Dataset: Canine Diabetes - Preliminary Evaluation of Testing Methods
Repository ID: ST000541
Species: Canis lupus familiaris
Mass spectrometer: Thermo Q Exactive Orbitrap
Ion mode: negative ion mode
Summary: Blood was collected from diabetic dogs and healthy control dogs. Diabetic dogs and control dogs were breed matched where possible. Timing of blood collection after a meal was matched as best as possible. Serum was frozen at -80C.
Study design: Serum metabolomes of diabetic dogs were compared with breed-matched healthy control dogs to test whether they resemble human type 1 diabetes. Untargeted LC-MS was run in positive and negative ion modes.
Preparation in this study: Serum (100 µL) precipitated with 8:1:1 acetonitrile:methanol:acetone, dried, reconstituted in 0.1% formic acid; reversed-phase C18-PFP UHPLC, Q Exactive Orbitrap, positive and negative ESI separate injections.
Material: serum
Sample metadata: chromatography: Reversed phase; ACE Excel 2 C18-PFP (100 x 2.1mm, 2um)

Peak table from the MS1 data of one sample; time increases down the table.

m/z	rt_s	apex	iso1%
120.020	3	4.4e5	-
123.031	3	4.3e5	-
108.020	3	4.2e5	-
128.010	3	3.6e5	-
126.031	3	3.3e5	-
133.052	3	2.2e5	-
103.017	3	2.0e5	-
162.042	3	2.0e5	-
119.025	3	1.9e5	-
124.015	3	1.6e5	-
126.905	3	1.0e5	-
163.908	3	5.3e5	-
121.016	3	4.9e5	-
165.906	3	4.0e5	-
119.036	3	3.9e5	-
90.009	3	3.3e5	-
134.047	3	3.0e5	-
200.044	3	2.7e5	-
94.004	3	2.5e5	-
165.041	3	2.1e5	-
148.027	3	2.0e5	-
188.033	3	1.9e5	-
203.937	3	1.8e5	-
202.048	3	1.6e5	-
187.037	3	1.5e5	-
149.047	3	1.5e5	-
187.049	3	1.5e5	-
225.062	3	1.4e5	-
96.020	3	1.2e5	-
194.030	3	1.1e5	-
212.044	3	1.0e5	-
179.019	3	1.0e5	-
214.059	3	1.0e5	-
226.060	3	9.8e4	-
215.032	3	9.5e4	-
228.039	3	9.5e4	-
214.048	3	8.9e4	-
201.053	3	8.3e4	-
203.032	3	8.2e4	-
198.053	3	7.8e4	-
78.918	3	7.6e4	-
199.037	3	7.3e4	-
384.935	4	4.1e5	-
84.951	4	3.8e5	-
850.560	4	3.8e5	50
802.560	4	3.1e5	49
174.887	4	2.9e5	-
149.994	4	2.4e5	-
452.923	4	2.3e5	-
878.592	4	2.2e5	-
125.900	4	1.8e5	-
179.057	4	1.7e5	-
129.976	4	1.7e5	-
82.041	4	1.2e5	-
162.982	4	7.1e4	-
114.934	4	6.3e5	-
192.929	4	4.9e5	-
394.891	4	4.3e5	-
146.923	4	4.2e5	-
134.895	4	3.6e5	-
163.898	4	3.0e5	-
118.927	4	3.0e5	-
123.902	4	2.5e5	-
99.925	4	2.4e5	-
252.903	4	2.1e5	-
328.904	4	2.0e5	-
194.924	4	1.9e5	-
216.853	4	1.5e5	-
148.919	4	1.5e5	-
396.891	4	1.4e5	-
320.889	4	1.4e5	-
462.879	4	1.1e5	-
102.933	4	9.1e4	-
326.903	4	6.0e5	-
109.986	4	4.5e5	-
132.868	4	4.0e5	-
134.865	4	3.9e5	-
310.931	4	3.2e5	-
128.960	4	2.5e5	-
102.949	4	2.3e5	-
188.933	4	2.2e5	-
378.918	4	1.9e5	-
240.911	4	1.7e5	-
189.931	4	1.7e5	-
121.030	4	1.6e5	-
139.897	4	1.6e5	-
136.863	4	1.4e5	-
113.981	4	1.4e5	-
140.986	4	1.4e5	-
264.934	4	1.3e5	-
143.924	4	1.3e5	-
137.024	4	1.1e5	-
255.916	4	1.1e5	-
150.983	4	1.1e5	-
308.864	4	1.1e5	-
332.922	4	1.0e5	-
177.900	4	9.0e4	-
207.931	4	9.0e4	-
213.055	4	8.9e4	-
446.906	4	8.5e4	-
109.041	4	5.7e5	-
143.939	4	4.3e5	-
107.025	4	3.8e5	-
125.036	4	3.7e5	-
111.020	4	3.2e5	-
110.036	4	3.1e5	-
152.978	4	2.5e5	-
178.978	4	2.4e5	-
148.052	4	2.3e5	-
123.020	4	2.2e5	-
164.957	4	2.1e5	-
231.931	4	2.0e5	-
163.062	4	2.0e5	-
152.047	4	2.0e5	-
124.052	4	1.9e5	-
95.025	4	1.7e5	-
137.036	4	1.6e5	-
121.041	4	1.6e5	-
186.932	4	7.9e4	-
91.030	4	7.4e4	-
130.015	4	4.5e5	-
114.020	4	1.9e5	-
124.028	4	1.9e5	-
155.991	4	1.4e5	-
157.025	4	1.0e5	-
102.019	4	9.4e4	-
139.015	4	8.9e4	-
103.003	5	3.0e5	-
199.981	5	1.1e5	-
171.911	5	7.7e4	-
89.075	5	9.3e4	-
185.913	5	1.1e5	-
88.899	5	8.3e4	-
101.024	6	2.0e5	-
178.884	6	1.4e5	-
115.999	6	7.5e4	-
232.914	6	7.5e4	-
80.974	7	1.5e5	-
160.842	7	6.0e5	-
162.839	7	5.4e5	-
113.024	7	7.6e4	-
164.836	7	1.9e5	-
197.022	7	7.8e4	-
199.805	7	7.6e4	-
197.808	7	1.5e5	-
92.025	8	4.3e5	-
103.015	8	1.7e5	-
138.031	8	1.3e5	-
195.811	8	1.2e5	-
75.008	8	1.4e5	-
72.992	9	5.2e5	-
89.075	9	9.3e4	-
88.899	9	8.5e4	-
100.988	9	7.2e4	-
100.988	10	8.8e4	-
89.011	11	1.0e5	-
257.819	11	8.0e4	-
92.007	12	1.3e5	-
89.075	13	1.1e5	-
100.988	13	7.6e4	-
88.901	13	7.6e4	-
92.025	15	2.3e5	-
255.822	17	7.6e4	-
89.010	18	1.5e5	-
133.014	18	1.4e5	-
92.007	18	1.4e5	-
100.988	18	9.0e4	-
92.025	19	1.6e5	-
89.075	21	1.0e5	-
100.988	22	8.9e4	-
148.955	22	9.6e4	-
88.899	23	1.0e5	-
89.010	26	1.8e5	-
222.936	26	1.1e5	-
88.899	26	8.4e4	-
96.969	26	3.8e5	-
89.075	26	8.3e4	-
92.007	27	1.4e5	-
198.936	30	1.8e5	-
112.999	31	2.4e5	-
87.008	31	3.3e5	-
118.999	31	6.0e5	-
117.986	31	1.5e5	-
127.015	31	7.8e4	-
186.965	32	1.4e5	-
178.983	32	2.0e5	-
196.921	32	8.1e4	-
90.992	32	3.7e5	3
134.994	32	1.8e5	-
100.988	32	1.1e5	-
232.974	33	1.1e5	-
221.941	33	8.1e4	-
89.075	33	1.3e5	-
150.963	33	8.5e4	-
322.898	33	2.3e5	-
160.918	33	7.8e4	-
88.899	34	1.0e5	-
344.880	34	7.8e4	-
232.903	34	3.8e5	-
188.913	34	3.7e5	5
